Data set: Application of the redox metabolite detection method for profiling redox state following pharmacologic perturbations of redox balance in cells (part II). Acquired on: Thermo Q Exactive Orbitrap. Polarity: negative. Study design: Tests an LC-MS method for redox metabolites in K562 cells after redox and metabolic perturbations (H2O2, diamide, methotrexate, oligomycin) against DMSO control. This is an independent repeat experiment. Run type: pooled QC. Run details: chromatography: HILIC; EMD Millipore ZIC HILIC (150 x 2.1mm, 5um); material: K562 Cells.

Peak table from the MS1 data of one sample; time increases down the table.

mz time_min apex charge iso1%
628.060 10.24 3.9e5 1 24
379.029 10.26 1.0e6 - -
166.054 10.26 3.4e5 - -
112.988 10.26 2.4e5 - -
145.051 10.26 7.2e4 - -
94.993 10.26 6.6e4 - -
258.039 10.28 4.7e5 - -
89.024 10.30 7.4e5 - -
260.024 10.30 4.0e5 1 11
295.886 10.30 1.8e5 1 12
866.131 10.30 1.2e5 - -
263.097 10.30 1.1e5 - -
432.559 10.30 8.4e4 - -
171.041 10.30 6.7e4 - -
164.072 10.30 6.7e4 - -
650.041 10.30 6.5e4 - -
427.054 10.32 1.1e5 1 19
382.551 10.33 1.9e5 - -
155.000 10.33 8.7e4 - -
191.011 10.33 8.1e4 - -
305.052 10.33 6.6e4 - -
399.011 10.33 5.8e4 - -
253.050 10.37 6.2e5 1 7
439.050 10.37 2.2e5 - -
384.051 10.37 1.8e5 1 19
443.014 10.37 7.1e4 - -
147.036 10.37 6.8e4 - -
185.155 10.37 6.3e4 - -
74.994 10.37 6.2e4 - -
295.070 10.37 5.9e4 - -
374.087 10.37 5.8e4 - -
120.013 10.37 5.8e4 - -
511.963 10.39 7.4e4 - -
233.078 10.40 1.1e5 - -
229.083 10.40 7.1e4 - -
260.999 10.40 6.5e4 - -
239.017 10.42 9.0e5 - -
421.040 10.44 6.6e5 1 10
419.069 10.44 5.7e5 1 15
130.023 10.44 4.1e5 1 18
347.041 10.44 3.8e5 1 11
152.981 10.44 3.3e5 - -
405.030 10.44 2.3e5 - -
231.028 10.44 2.2e5 - -
343.029 10.44 1.8e5 1 13
425.004 10.44 1.5e5 1 16
361.039 10.44 1.2e5 - -
281.028 10.44 1.2e5 - -
130.999 10.44 1.1e5 - -
213.002 10.44 1.1e5 - -
441.051 10.44 9.9e4 1 8
380.048 10.44 9.4e4 - -
166.996 10.44 9.1e4 - -
421.025 10.44 8.9e4 - -
112.012 10.44 7.1e4 - -
129.015 10.44 6.2e4 - -
228.997 10.46 1.6e5 - -
99.009 10.48 9.9e5 - -
140.012 10.48 3.4e5 - -
76.970 10.48 1.6e5 - -
489.994 10.48 1.5e5 - -
297.883 10.48 1.3e5 - -
105.038 10.48 1.1e5 - -
251.018 10.48 7.6e4 - -
171.066 10.48 7.4e4 - -
181.015 10.48 6.2e4 - -
266.088 10.48 6.1e4 - -
399.043 10.50 6.3e4 - -
80.965 10.51 2.3e5 - -
437.035 10.51 1.7e5 - -
248.978 10.51 9.7e4 - -
504.010 10.51 8.2e4 1 35
326.974 10.51 7.4e4 - -
409.044 10.53 5.3e5 1 12
391.033 10.53 3.0e5 1 13
427.055 10.53 2.3e5 1 11
310.979 10.53 1.3e5 1 33
390.037 10.53 9.2e4 - -
230.968 10.53 8.9e4 - -
424.042 10.53 8.1e4 - -
407.028 10.55 5.1e5 1 18
425.039 10.55 4.6e5 1 12
239.035 10.55 2.2e5 - -
423.023 10.55 2.0e5 - -
303.049 10.55 1.9e5 1 11
453.994 10.55 1.7e5 - -
408.048 10.55 1.4e5 - -
336.888 10.55 1.4e5 - -
520.965 10.55 1.2e5 - -
406.032 10.55 1.1e5 - -
440.999 10.55 9.4e4 - -
408.956 10.55 9.2e4 - -
197.996 10.55 8.4e4 - -
446.948 10.55 7.6e4 - -
426.058 10.55 7.5e4 - -
158.127 10.55 7.2e4 - -
348.972 10.55 6.7e4 - -
459.032 10.55 6.3e4 - -
443.015 10.55 6.1e4 - -
399.011 10.55 6.0e4 - -
201.052 10.55 5.7e4 - -
209.020 10.55 5.7e4 - -
260.089 10.57 6.7e4 - -
288.997 10.59 9.8e5 1 7
307.008 10.59 5.3e5 - -
475.990 10.59 2.1e5 - -
261.028 10.59 1.4e5 - -
235.122 10.59 1.3e5 - -
308.006 10.59 1.2e5 - -
228.028 10.59 1.2e5 - -
409.960 10.59 1.1e5 - -
93.035 10.59 1.1e5 - -
573.968 10.59 1.1e5 - -
428.847 10.59 9.1e4 - -
424.966 10.59 8.3e4 - -
154.015 10.59 7.0e4 - -
245.007 10.59 6.8e4 - -
578.960 10.59 6.7e4 - -
652.803 10.59 6.6e4 - -
448.912 10.59 6.4e4 - -
544.926 10.59 5.9e4 - -
322.045 10.61 1.0e5 - -
250.972 10.61 8.1e4 - -
343.949 10.62 6.5e5 1 11
174.947 10.62 2.7e5 - -
280.036 10.62 2.0e5 - -
103.004 10.62 2.0e5 - -
405.983 10.62 1.4e5 - -
473.081 10.62 9.4e4 - -
154.981 10.62 9.2e4 - -
129.056 10.62 8.6e4 - -
219.062 10.62 7.4e4 - -
136.962 10.62 7.0e4 - -
194.997 10.62 6.6e4 - -
467.045 10.62 6.5e4 - -
459.906 10.62 6.3e4 - -
316.869 10.62 6.2e4 - -
236.037 10.62 5.8e4 - -
397.890 10.62 5.8e4 - -
91.022 10.66 8.8e5 - -
98.974 10.66 4.6e5 - -
532.843 10.66 3.5e5 - -
412.871 10.66 3.4e5 1 24
96.966 10.66 3.4e5 - -
510.861 10.66 3.4e5 - -
198.918 10.66 3.4e5 - -
488.878 10.66 3.3e5 - -
96.973 10.66 3.0e5 - -
194.956 10.66 2.7e5 - -
526.824 10.66 2.3e5 - -
154.062 10.66 2.3e5 - -
118.952 10.66 2.2e5 - -
624.804 10.66 1.9e5 - -
398.887 10.66 1.8e5 - -
586.856 10.66 1.5e5 - -
502.952 10.66 1.3e5 - -
308.058 10.66 1.3e5 - -
478.923 10.66 1.3e5 - -
632.785 10.66 1.2e5 - -
136.950 10.66 1.0e5 - -
168.013 10.66 9.8e4 - -
608.838 10.66 9.7e4 - -
574.938 10.66 8.7e4 - -
728.799 10.66 8.4e4 - -
698.909 10.66 8.2e4 - -
552.956 10.66 8.0e4 - -
744.765 10.66 7.7e4 - -
428.859 10.66 7.5e4 - -
96.944 10.66 6.7e4 - -
610.803 10.68 4.3e5 1 11
401.017 10.68 1.4e5 - -
241.012 10.68 1.0e5 - -
378.982 10.68 9.0e4 - -
390.901 10.69 8.8e5 - -
196.951 10.69 6.6e5 - -
319.037 10.69 4.0e5 1 7
434.865 10.69 3.0e5 - -
534.805 10.69 2.4e5 - -
112.988 10.69 2.3e5 - -
630.822 10.69 2.1e5 - -
152.927 10.69 1.9e5 - -
436.828 10.69 1.8e5 - -
476.959 10.69 1.4e5 - -
154.999 10.69 1.3e5 - -
378.013 10.69 1.0e5 - -
576.900 10.69 1.0e5 - -
414.887 10.69 8.2e4 - -
96.995 10.69 8.1e4 - -
330.880 10.69 7.8e4 - -
97.974 10.69 7.2e4 - -
431.037 10.69 7.1e4 - -
316.910 10.69 6.7e4 - -
152.035 10.69 6.3e4 - -
133.009 10.73 3.3e5 - -
319.012 10.73 3.1e5 - -
230.991 10.73 2.0e5 - -
454.977 10.73 1.4e5 - -
176.945 10.73 1.3e5 - -
246.073 10.73 1.3e5 - -
133.006 10.73 1.2e5 - -
133.055 10.73 1.2e5 - -
98.025 10.73 9.1e4 - -
269.027 10.73 7.8e4 - -
393.013 10.73 6.3e4 - -
349.023 10.75 3.4e5 - -
274.025 10.75 2.8e5 - -
238.012 10.77 3.3e5 - -
194.937 10.77 2.9e5 - -
323.062 10.77 1.4e5 - -
252.973 10.77 1.2e5 - -
437.178 10.77 1.0e5 - -
238.977 10.77 9.8e4 - -
110.025 10.77 9.4e4 - -
296.895 10.77 9.2e4 - -
335.990 10.77 9.1e4 - -
241.218 10.77 8.3e4 - -
395.028 10.77 8.2e4 - -
412.957 10.77 6.7e4 - -
312.978 10.77 6.6e4 - -
296.983 10.77 5.7e4 - -
347.003 10.79 9.7e4 - -
71.014 10.80 7.3e5 - -
299.015 10.80 5.1e5 - -
179.048 10.80 5.1e5 - -
201.038 10.80 3.1e5 - -
72.993 10.80 2.4e5 - -
423.162 10.80 2.1e5 - -
285.997 10.80 2.1e5 - -
101.061 10.80 2.0e5 - -
351.038 10.80 1.7e5 - -
409.147 10.80 1.7e5 - -
314.993 10.80 1.7e5 - -
290.982 10.80 1.7e5 - -
96.973 10.80 1.6e5 - -
387.118 10.80 1.5e5 - -
223.056 10.80 1.5e5 - -
339.201 10.80 1.4e5 - -
333.028 10.80 1.4e5 - -
429.021 10.80 1.3e5 - -
403.556 10.80 1.3e5 2 46
370.979 10.80 1.2e5 - -
519.052 10.80 1.1e5 - -
119.017 10.80 1.1e5 - -
496.934 10.80 9.6e4 - -
348.026 10.80 8.8e4 - -
276.980 10.80 8.7e4 - -
422.231 10.80 8.6e4 - -
106.023 10.80 8.4e4 - -
314.980 10.80 8.4e4 - -
398.957 10.80 8.4e4 - -
121.041 10.80 8.1e4 - -
168.007 10.80 7.3e4 - -
239.077 10.80 6.2e4 - -
300.979 10.80 6.1e4 - -
371.067 10.80 6.0e4 - -
96.978 10.80 5.9e4 - -
334.880 10.82 4.6e5 - -
254.914 10.82 4.2e5 - -
359.120 10.82 3.2e5 1 18
338.989 10.82 1.8e5 - -
226.012 10.82 1.2e5 - -
89.024 10.84 8.4e5 - -
177.004 10.84 6.0e5 - -
273.002 10.84 5.6e5 - -
125.025 10.84 5.3e5 - -
141.019 10.84 3.6e5 - -
325.185 10.84 3.1e5 1 24
395.064 10.84 2.7e5 1 20
174.017 10.84 2.3e5 - -
236.903 10.84 2.3e5 - -
377.014 10.84 2.2e5 - -
159.030 10.84 2.2e5 - -
361.018 10.84 2.0e5 - -
177.041 10.84 2.0e5 - -
492.943 10.84 1.9e5 1 31
304.992 10.84 1.6e5 - -
285.019 10.84 1.4e5 - -
467.045 10.84 1.4e5 - -
837.873 10.84 1.4e5 - -
345.023 10.84 1.2e5 - -
364.945 10.84 1.1e5 - -
143.035 10.84 1.1e5 - -
215.033 10.84 1.1e5 - -
382.551 10.84 9.9e4 - -
379.029 10.84 9.8e4 - -
195.051 10.84 9.3e4 - -
385.063 10.84 9.2e4 - -
199.001 10.84 9.1e4 - -
302.052 10.84 8.0e4 - -
633.930 10.84 7.8e4 - -
354.507 10.84 7.5e4 - -
133.032 10.84 7.4e4 - -
122.025 10.84 7.4e4 - -
275.041 10.84 7.4e4 - -
394.068 10.84 7.3e4 - -
269.249 10.84 7.2e4 - -
395.131 10.84 6.9e4 - -
282.252 10.84 6.9e4 - -
437.035 10.84 6.9e4 - -
274.981 10.84 6.8e4 - -
189.004 10.84 6.6e4 - -
118.999 10.84 6.3e4 - -
396.084 10.84 6.3e4 - -
350.026 10.84 5.9e4 - -
312.464 10.86 5.1e5 2 23
321.064 10.86 1.7e5 - -
417.007 10.86 6.8e4 - -
387.011 10.87 9.8e5 1 7
625.939 10.87 8.1e5 - -
723.915 10.87 5.6e5 1 24
603.966 10.87 5.5e5 1 16
179.049 10.87 4.7e5 - -
708.025 10.87 4.2e5 - -
96.960 10.87 3.4e5 - -
342.523 10.87 3.1e5 - -
545.969 10.87 3.0e5 - -
235.014 10.87 3.0e5 - -
311.169 10.87 2.9e5 1 21
517.474 10.87 2.8e5 - -
421.227 10.87 2.7e5 - -
252.491 10.87 2.5e5 - -
84.009 10.87 2.3e5 - -
193.036 10.87 2.3e5 - -
739.893 10.87 2.2e5 - -
397.080 10.87 1.9e5 1 5
353.508 10.87 1.9e5 2 28
271.464 10.87 1.5e5 - -
313.463 10.87 1.5e5 - -
297.153 10.87 1.3e5 - -
365.054 10.87 1.2e5 - -
264.952 10.87 1.1e5 - -
262.011 10.87 1.0e5 - -
137.987 10.87 1.0e5 - -
196.895 10.87 1.0e5 - -
177.029 10.87 9.7e4 - -
435.055 10.87 8.9e4 - -
225.062 10.87 8.7e4 - -
142.999 10.87 7.8e4 - -
309.047 10.87 7.6e4 - -
351.057 10.87 7.4e4 - -
564.965 10.87 7.1e4 - -
682.919 10.87 7.0e4 - -
459.033 10.87 6.5e4 - -
674.930 10.87 6.4e4 2 80
523.999 10.87 6.4e4 - -
487.202 10.87 6.3e4 - -
449.034 10.87 6.1e4 - -
561.948 10.89 1.8e5 - -
134.047 10.91 6.6e5 - -
90.971 10.91 3.9e5 - -
641.915 10.91 2.7e5 1 20
170.997 10.91 2.6e5 - -
627.936 10.91 2.0e5 1 21
367.053 10.91 1.9e5 - -
524.963 10.91 1.8e5 - -
270.986 10.91 1.6e5 - -
395.969 10.91 1.4e5 - -
576.951 10.91 1.2e5 1 43
126.499 10.91 1.1e5 - -
549.939 10.91 1.0e5 - -
361.453 10.91 8.9e4 - -
549.063 10.91 8.5e4 - -
148.033 10.91 8.3e4 - -
320.453 10.91 8.2e4 - -
584.940 10.91 7.7e4 - -
383.047 10.91 7.0e4 - -
626.439 10.91 6.6e4 - -
123.009 10.91 6.5e4 - -
516.973 10.93 6.2e5 1 20
543.935 10.93 3.5e5 1 22
392.904 10.93 2.2e5 - -
573.951 10.93 8.7e4 - -
535.037 10.95 6.2e5 1 17
264.474 10.95 4.1e5 2 16
506.020 10.95 3.0e5 - -
626.937 10.95 2.5e5 - -
346.056 10.95 2.5e5 - -
508.996 10.95 2.3e5 1 14
505.939 10.95 1.6e5 - -
497.055 10.95 1.4e5 - -
647.920 10.95 1.1e5 1 35
565.962 10.95 1.0e5 - -
119.035 10.95 9.0e4 - -
535.949 10.95 7.0e4 - -
333.019 10.95 5.8e4 - -
261.008 10.97 8.8e5 - -
558.913 10.97 9.3e4 - -
75.009 10.98 5.9e5 - -
625.949 10.98 5.3e5 - -
203.068 10.98 2.4e5 - -
114.056 10.98 2.2e5 - -
792.050 10.98 1.5e5 - -
519.191 10.98 1.1e5 - -
273.025 10.98 1.1e5 - -
129.056 10.98 9.0e4 - -
135.021 10.98 8.2e4 - -
546.970 10.98 7.3e4 - -
321.048 10.98 6.7e4 - -
170.028 10.98 5.7e4 - -
469.030 11.00 1.1e5 - -
